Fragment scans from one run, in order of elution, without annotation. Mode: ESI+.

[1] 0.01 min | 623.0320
[331.943, 109];
[393.962, 198];
[413.969, 146];
[415.965, 119];
[455.981, 175];
[475.989, 216];
[477.984, 343];
[540.004, 915];
[558.014, 272];
[623.032, 1000]

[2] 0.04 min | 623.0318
[393.963, 175];
[413.969, 138];
[415.966, 115];
[455.982, 188];
[475.990, 196];
[477.985, 313];
[540.004, 874];
[541.006, 105];
[558.015, 280];
[623.032, 1000]

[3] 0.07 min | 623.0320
[331.942, 113];
[393.963, 195];
[413.969, 136];
[415.964, 121];
[455.982, 196];
[475.989, 212];
[477.984, 337];
[540.004, 919];
[558.015, 290];
[623.032, 1000]

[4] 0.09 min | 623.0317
[393.963, 216];
[413.970, 117];
[415.965, 117];
[455.982, 163];
[475.990, 189];
[477.985, 347];
[540.004, 880];
[541.008, 102];
[558.015, 305];
[623.031, 1000]

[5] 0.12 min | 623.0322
[393.963, 199];
[413.970, 124];
[415.965, 113];
[455.983, 153];
[475.989, 182];
[477.985, 331];
[540.004, 859];
[541.007, 99];
[558.015, 281];
[623.031, 1000]

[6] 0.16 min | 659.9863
[325.198, 305];
[339.185, 304];
[341.198, 1000];
[342.209, 277];
[343.180, 145];
[343.212, 403];
[355.181, 499];
[356.182, 196];
[357.192, 365];
[359.204, 158]

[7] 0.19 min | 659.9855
[325.201, 214];
[326.209, 123];
[339.179, 184];
[340.188, 138];
[341.197, 1000];
[342.204, 255];
[343.214, 346];
[355.181, 432];
[357.156, 90];
[357.194, 273]

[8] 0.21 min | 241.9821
[126.943, 386];
[138.945, 338];
[144.956, 372];
[162.969, 783];
[172.954, 335];
[182.940, 469];
[186.077, 806];
[190.966, 866];
[200.952, 406];
[218.964, 1000]

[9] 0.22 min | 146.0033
[82.030, 101];
[86.062, 76];
[99.947, 74];
[101.015, 57];
[102.060, 198];
[104.867, 83];
[105.971, 69];
[128.040, 164];
[129.048, 57];
[144.074, 1000]

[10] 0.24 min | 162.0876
[60.989, 12];
[84.993, 23];
[88.042, 13];
[102.059, 208];
[103.008, 26];
[116.076, 69];
[128.077, 10];
[130.057, 20];
[160.071, 40];
[162.087, 1000]

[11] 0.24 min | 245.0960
[137.043, 325];
[150.053, 167];
[155.055, 75];
[163.062, 75];
[184.062, 265];
[186.077, 1000];
[187.081, 73];
[209.072, 109];
[230.072, 264];
[245.095, 435]

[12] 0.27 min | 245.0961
[137.043, 319];
[150.052, 239];
[151.060, 80];
[184.061, 291];
[186.077, 1000];
[187.080, 81];
[199.086, 78];
[209.071, 106];
[230.071, 280];
[245.096, 478]

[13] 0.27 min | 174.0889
[82.029, 141];
[83.037, 209];
[87.032, 49];
[90.869, 99];
[98.063, 397];
[114.060, 342];
[127.034, 138];
[128.078, 207];
[142.059, 210];
[174.089, 1000]

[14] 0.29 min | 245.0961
[137.043, 306];
[150.053, 184];
[151.059, 97];
[168.065, 91];
[184.061, 268];
[186.077, 1000];
[187.082, 102];
[209.070, 100];
[230.072, 279];
[245.096, 429]

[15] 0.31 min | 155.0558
[95.026, 195];
[109.044, 1000];
[110.052, 655];
[111.057, 73];
[137.043, 88];
[155.056, 362]

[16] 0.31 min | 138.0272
[65.001, 38];
[77.997, 118];
[79.005, 68];
[92.015, 357];
[93.022, 241];
[94.031, 549];
[96.012, 79];
[110.029, 115];
[125.020, 51];
[138.027, 1000]

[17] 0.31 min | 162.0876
[91.020, 94];
[102.059, 134];
[115.022, 174];
[116.076, 122];
[117.028, 88];
[117.037, 91];
[143.046, 232];
[144.054, 706];
[155.032, 60];
[162.088, 1000]

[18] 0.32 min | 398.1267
[146.033, 109];
[162.030, 438];
[163.034, 82];
[164.046, 1000];
[165.051, 54];
[176.047, 106];
[177.057, 96];
[190.028, 61];
[325.107, 129];
[381.102, 100]

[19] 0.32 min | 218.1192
[84.993, 228];
[130.036, 51];
[132.051, 51];
[144.054, 1000];
[145.058, 242];
[158.128, 67];
[160.013, 90];
[178.026, 160];
[184.148, 58];
[218.121, 67]

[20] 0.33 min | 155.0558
[95.027, 183];
[109.044, 1000];
[110.052, 579];
[111.057, 49];
[137.043, 94];
[155.056, 444]

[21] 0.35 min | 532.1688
[162.030, 405];
[164.046, 1000];
[165.050, 122];
[176.047, 357];
[177.054, 194];
[325.106, 412];
[352.071, 118];
[353.102, 175];
[381.099, 514];
[382.102, 124]

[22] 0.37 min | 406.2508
[119.055, 164];
[133.071, 181];
[157.075, 135];
[161.072, 125];
[163.048, 125];
[215.040, 128];
[360.175, 126];
[390.219, 170];
[404.236, 298];
[406.251, 1000]

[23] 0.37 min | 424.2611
[119.054, 233];
[133.072, 358];
[149.070, 257];
[161.071, 219];
[390.219, 216];
[404.233, 209];
[406.200, 417];
[422.209, 248];
[422.246, 924];
[424.265, 1000]

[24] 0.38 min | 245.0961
[137.043, 308];
[150.052, 343];
[151.060, 133];
[155.057, 144];
[163.062, 117];
[184.061, 264];
[186.077, 1000];
[209.071, 137];
[230.070, 283];
[245.096, 498]

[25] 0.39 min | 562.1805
[162.030, 480];
[164.046, 732];
[176.047, 406];
[177.054, 374];
[325.106, 556];
[326.108, 135];
[352.070, 132];
[353.104, 297];
[381.099, 1000];
[382.103, 321]

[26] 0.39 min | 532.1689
[162.030, 319];
[164.046, 1000];
[165.049, 99];
[176.047, 218];
[177.055, 117];
[190.028, 84];
[325.107, 216];
[353.103, 121];
[381.099, 355];
[382.103, 73]

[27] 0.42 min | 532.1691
[146.033, 89];
[162.030, 338];
[164.046, 1000];
[165.050, 116];
[176.047, 192];
[177.054, 96];
[190.027, 59];
[325.106, 203];
[353.101, 107];
[381.099, 232]

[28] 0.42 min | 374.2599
[105.038, 798];
[107.053, 705];
[119.055, 1000];
[135.015, 547];
[135.089, 467];
[145.074, 471];
[147.054, 889];
[159.091, 466];
[175.052, 845];
[183.093, 584]

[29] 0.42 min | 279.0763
[92.015, 270];
[108.012, 611];
[122.042, 108];
[124.057, 1000];
[125.060, 52];
[155.986, 483];
[186.011, 396];
[204.023, 549];
[213.094, 235];
[279.077, 135]

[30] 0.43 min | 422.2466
[107.055, 264];
[135.052, 278];
[161.071, 247];
[163.050, 281];
[374.224, 247];
[376.236, 400];
[392.268, 222];
[420.231, 360];
[420.261, 357];
[422.245, 1000]

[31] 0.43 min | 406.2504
[109.033, 176];
[137.031, 176];
[143.059, 195];
[157.077, 234];
[159.057, 269];
[169.077, 180];
[173.109, 177];
[203.087, 256];
[404.233, 363];
[406.250, 1000]

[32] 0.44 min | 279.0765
[92.015, 345];
[95.027, 61];
[108.013, 640];
[122.042, 101];
[124.057, 1000];
[155.986, 437];
[186.010, 335];
[204.023, 468];
[213.093, 204];
[279.076, 100]

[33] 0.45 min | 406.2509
[125.067, 269];
[145.073, 297];
[163.087, 220];
[169.077, 272];
[175.052, 315];
[183.093, 209];
[185.074, 218];
[187.090, 216];
[404.237, 415];
[406.250, 1000]

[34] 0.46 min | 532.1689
[146.033, 51];
[162.030, 312];
[164.046, 1000];
[165.050, 132];
[176.047, 184];
[177.053, 128];
[325.107, 170];
[353.102, 127];
[381.099, 267];
[382.103, 68]

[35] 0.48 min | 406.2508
[131.059, 181];
[145.074, 241];
[149.070, 210];
[157.075, 248];
[159.055, 180];
[161.071, 196];
[175.086, 188];
[199.091, 196];
[387.165, 192];
[406.251, 1000]

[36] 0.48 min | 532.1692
[146.034, 79];
[162.030, 196];
[164.046, 1000];
[165.050, 92];
[176.047, 213];
[177.056, 126];
[325.105, 200];
[353.102, 92];
[381.098, 232];
[532.170, 73]

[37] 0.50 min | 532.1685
[162.030, 191];
[164.046, 1000];
[165.051, 99];
[176.048, 112];
[177.053, 72];
[190.027, 63];
[325.106, 201];
[353.103, 120];
[381.100, 168];
[382.102, 66]

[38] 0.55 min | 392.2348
[119.056, 210];
[145.075, 177];
[147.054, 237];
[159.091, 147];
[175.052, 246];
[332.209, 234];
[346.190, 1000];
[347.193, 196];
[360.206, 160];
[392.235, 346]

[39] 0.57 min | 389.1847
[119.055, 303];
[133.073, 197];
[143.058, 189];
[147.053, 224];
[164.023, 198];
[175.050, 164];
[332.210, 249];
[346.191, 1000];
[360.205, 199];
[389.184, 804]

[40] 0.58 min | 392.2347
[107.053, 192];
[119.055, 214];
[147.053, 302];
[163.050, 179];
[175.051, 183];
[234.129, 178];
[332.209, 239];
[346.190, 1000];
[347.195, 183];
[392.233, 187]

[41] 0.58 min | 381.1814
[93.035, 384];
[119.056, 501];
[123.051, 369];
[135.052, 453];
[145.075, 405];
[147.055, 361];
[289.125, 403];
[321.155, 553];
[349.151, 1000];
[381.178, 826]

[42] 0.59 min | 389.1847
[105.037, 154];
[107.054, 151];
[133.037, 154];
[135.051, 167];
[147.054, 168];
[164.021, 171];
[332.212, 179];
[346.189, 782];
[387.170, 343];
[389.185, 1000]

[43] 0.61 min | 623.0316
[393.962, 190];
[413.970, 121];
[415.966, 112];
[455.983, 166];
[475.988, 188];
[477.984, 289];
[540.003, 810];
[541.006, 96];
[558.016, 277];
[623.032, 1000]

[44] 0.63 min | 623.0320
[331.944, 109];
[393.963, 196];
[413.971, 106];
[415.965, 127];
[455.981, 162];
[475.990, 190];
[477.984, 314];
[540.003, 847];
[558.015, 271];
[623.032, 1000]

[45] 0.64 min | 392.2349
[105.038, 183];
[135.052, 169];
[147.053, 255];
[149.069, 160];
[332.209, 170];
[346.190, 588];
[347.194, 164];
[390.186, 164];
[390.256, 1000];
[392.234, 312]

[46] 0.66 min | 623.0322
[331.942, 112];
[393.963, 183];
[413.970, 123];
[415.965, 130];
[455.981, 166];
[475.988, 189];
[477.984, 351];
[540.004, 809];
[558.015, 276];
[623.032, 1000]

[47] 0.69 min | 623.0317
[331.942, 108];
[393.963, 197];
[413.970, 136];
[415.966, 119];
[455.982, 156];
[475.988, 204];
[477.984, 305];
[540.003, 888];
[558.015, 279];
[623.031, 1000]

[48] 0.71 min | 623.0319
[393.962, 186];
[413.970, 109];
[415.966, 108];
[455.983, 148];
[475.990, 184];
[477.985, 297];
[540.004, 869];
[541.007, 98];
[558.015, 242];
[623.031, 1000]

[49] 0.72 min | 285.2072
[105.038, 610];
[119.055, 713];
[143.058, 866];
[145.074, 1000];
[157.075, 859];
[159.090, 606];
[169.078, 663];
[171.093, 887];
[211.129, 591];
[227.161, 834]

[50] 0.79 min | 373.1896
[107.055, 98];
[119.055, 92];
[143.059, 102];
[173.072, 205];
[175.086, 108];
[177.067, 92];
[355.176, 124];
[357.156, 106];
[371.176, 330];
[373.188, 1000]

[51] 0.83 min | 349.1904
[107.053, 1000];
[119.055, 810];
[131.057, 790];
[133.072, 928];
[135.052, 863];
[145.075, 969];
[147.054, 865];
[149.068, 864];
[161.070, 893];
[163.048, 991]

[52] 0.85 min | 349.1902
[105.037, 873];
[107.054, 875];
[119.055, 1000];
[131.058, 659];
[133.073, 631];
[135.053, 664];
[145.074, 917];
[157.076, 793];
[159.091, 618];
[161.072, 673]

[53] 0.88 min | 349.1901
[105.039, 836];
[107.054, 783];
[119.055, 1000];
[131.057, 715];
[135.052, 690];
[143.057, 950];
[145.074, 825];
[147.053, 682];
[157.075, 865];
[161.070, 698]

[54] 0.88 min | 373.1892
[135.051, 68];
[145.075, 83];
[159.056, 50];
[163.049, 55];
[170.093, 57];
[171.094, 49];
[243.121, 56];
[315.142, 65];
[371.171, 368];
[373.189, 1000]

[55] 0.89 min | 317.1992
[105.037, 741];
[107.052, 991];
[119.055, 827];
[131.056, 702];
[133.073, 1000];
[143.058, 938];
[145.073, 955];
[149.070, 689];
[161.071, 934];
[171.093, 683]

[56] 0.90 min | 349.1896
[105.037, 738];
[107.053, 837];
[119.055, 1000];
[131.056, 671];
[133.073, 740];
[135.052, 830];
[143.058, 773];
[145.074, 763];
[161.071, 767];
[171.093, 719]

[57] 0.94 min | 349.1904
[105.038, 1000];
[119.055, 934];
[131.058, 744];
[133.073, 930];
[135.053, 874];
[143.059, 652];
[145.075, 689];
[157.075, 854];
[159.091, 669];
[161.071, 941]

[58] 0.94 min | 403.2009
[157.077, 38];
[189.066, 133];
[233.098, 38];
[259.115, 175];
[273.129, 38];
[359.174, 38];
[371.139, 40];
[373.152, 39];
[387.167, 39];
[403.201, 1000]

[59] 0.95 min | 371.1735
[107.053, 234];
[119.054, 275];
[145.074, 224];
[157.074, 289];
[161.072, 290];
[175.088, 240];
[191.082, 220];
[195.095, 262];
[356.249, 218];
[371.174, 1000]

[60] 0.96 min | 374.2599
[107.053, 37];
[119.054, 52];
[143.058, 42];
[145.073, 60];
[157.076, 41];
[173.073, 59];
[175.088, 37];
[191.086, 40];
[356.248, 48];
[374.259, 1000]

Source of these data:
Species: Sarcophyton glaucum
Acquired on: maXis
Method: C18 reverse phase, ESI positive, maXis
Material: soft coral crude extract
Strain: S. glaucum clade D
Extract: dichloromethane-methanol (1:1)
Latitude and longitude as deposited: 7.70 N, 134.56 E
Study: Sarcophyton coral samples from Palau
Accession: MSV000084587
